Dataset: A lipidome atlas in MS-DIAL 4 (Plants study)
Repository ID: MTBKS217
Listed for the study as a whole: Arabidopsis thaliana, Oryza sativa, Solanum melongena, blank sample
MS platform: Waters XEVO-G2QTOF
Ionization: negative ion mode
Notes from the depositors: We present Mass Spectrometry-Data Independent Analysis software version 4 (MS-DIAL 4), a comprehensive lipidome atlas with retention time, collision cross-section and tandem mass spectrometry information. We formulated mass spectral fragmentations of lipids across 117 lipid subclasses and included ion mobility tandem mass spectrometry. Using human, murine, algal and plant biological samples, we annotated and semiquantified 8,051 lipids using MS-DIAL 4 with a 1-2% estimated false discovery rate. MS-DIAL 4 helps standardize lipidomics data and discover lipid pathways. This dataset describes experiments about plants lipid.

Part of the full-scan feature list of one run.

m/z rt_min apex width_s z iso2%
259.818 2.93 4.3e2 2 - -
478.086 2.93 3.2e2 2 - -
136.052 2.93 2.7e2 4 - -
1000.584 2.93 2.6e2 3 - -
403.167 2.93 4.7e2 2 - -
1016.588 2.93 4.2e2 4 - -
695.460 2.93 4.1e2 9 - -
123.056 2.93 4.1e2 3 - -
400.163 2.93 3.8e2 2 - -
142.882 2.93 2.9e2 12 - -
258.899 2.93 2.7e2 2 - -
221.842 2.93 4.2e2 3 - -
384.163 2.94 6.8e2 3 - -
671.469 2.94 4.1e2 8 - -
137.032 2.94 2.8e2 7 - -
261.772 2.94 2.6e2 3 - -
376.133 2.94 3.5e2 3 - -
845.480 2.96 3.0e2 7 - -
891.537 2.98 5.7e2 4 - -
947.491 2.99 5.8e2 4 - -
874.527 2.99 4.1e2 6 - -
894.549 2.99 3.4e2 4 - -
831.505 2.99 3.2e2 4 - -
807.529 3.01 5.8e2 4 - -
909.486 3.01 3.5e2 7 - -
107.025 3.01 2.5e2 4 - -
829.515 3.02 5.5e2 6 - -
830.540 3.02 3.8e2 3 - -
595.387 3.04 6.4e2 4 - -
197.807 3.04 6.0e2 3 - -
257.817 3.04 5.6e2 4 - -
596.385 3.04 5.3e2 3 - -
757.463 3.05 4.5e2 2 - -
998.566 3.05 4.3e2 2 - -
695.469 3.05 3.0e2 2 - -
199.802 3.05 2.8e2 2 - -
777.491 3.06 3.8e2 2 - -
938.582 3.06 3.2e2 5 - -
960.605 3.06 2.8e2 2 - -
931.599 3.06 2.5e2 2 - -
832.521 3.06 4.9e2 1 - -
672.452 3.07 2.9e2 2 - -
936.567 3.07 4.1e2 3 - -
259.816 3.07 3.2e2 8 - -
124.052 3.07 4.5e2 1 - -
912.606 3.07 3.2e2 1 - -
146.967 3.07 3.1e2 2 - -
130.035 3.08 4.2e2 2 - -
825.483 3.08 3.2e2 2 - -
1060.552 3.08 3.1e2 2 - -
693.462 3.08 2.8e2 2 1 -
219.845 3.08 6.8e2 8 - -
159.975 3.08 5.6e2 2 - -
948.602 3.08 4.1e2 3 - -
187.942 3.08 3.5e2 1 - -
116.928 3.08 2.8e2 5 - -
929.575 3.08 2.6e2 1 - -
975.583 3.09 5.9e2 5 1 -
1043.551 3.09 3.5e2 2 - -
870.554 3.09 6.3e2 2 - -
930.612 3.09 3.8e2 3 1 -
781.465 3.09 2.8e2 2 - -
200.857 3.10 4.7e2 3 - -
923.596 3.10 3.5e2 2 - -
821.537 3.10 3.4e2 3 - -
870.539 3.10 4.4e2 2 - -
1008.590 3.10 3.3e2 3 - -
1105.567 3.10 3.2e2 3 - -
965.564 3.10 3.0e2 2 - -
759.478 3.10 2.9e2 2 - -
823.487 3.11 5.1e2 5 - -
958.483 3.11 4.5e2 2 - -
956.521 3.11 4.5e2 4 - -
916.505 3.11 2.6e2 3 - -
695.469 3.12 5.1e2 2 - -
671.467 3.12 4.5e2 6 - -
134.032 3.12 4.0e2 4 - -
959.462 3.13 4.2e2 1 - -
843.544 3.13 6.8e2 3 - -
231.931 3.13 2.5e2 3 - -
951.604 3.13 5.9e2 3 1 -
199.805 3.13 4.4e2 4 - -
927.538 3.13 3.8e2 2 - -
106.043 3.13 3.4e2 2 - -
806.527 3.14 6.9e2 3 - -
816.531 3.14 4.0e2 2 - -
855.546 3.14 3.0e2 2 - -
770.485 3.15 4.2e2 2 - -
144.883 3.15 3.5e2 2 - -
124.050 3.15 3.3e2 2 - -
906.516 3.15 3.1e2 2 - -
136.050 3.15 2.5e2 3 - -
159.978 3.15 5.0e2 4 - -
148.053 3.15 2.8e2 2 - -
807.524 3.16 5.5e2 2 1 -
952.533 3.16 3.4e2 2 - -
771.505 3.16 3.4e2 5 - -
583.370 3.16 3.3e2 1 - -
976.577 3.16 2.7e2 3 - -
844.506 3.16 7.2e2 2 - -
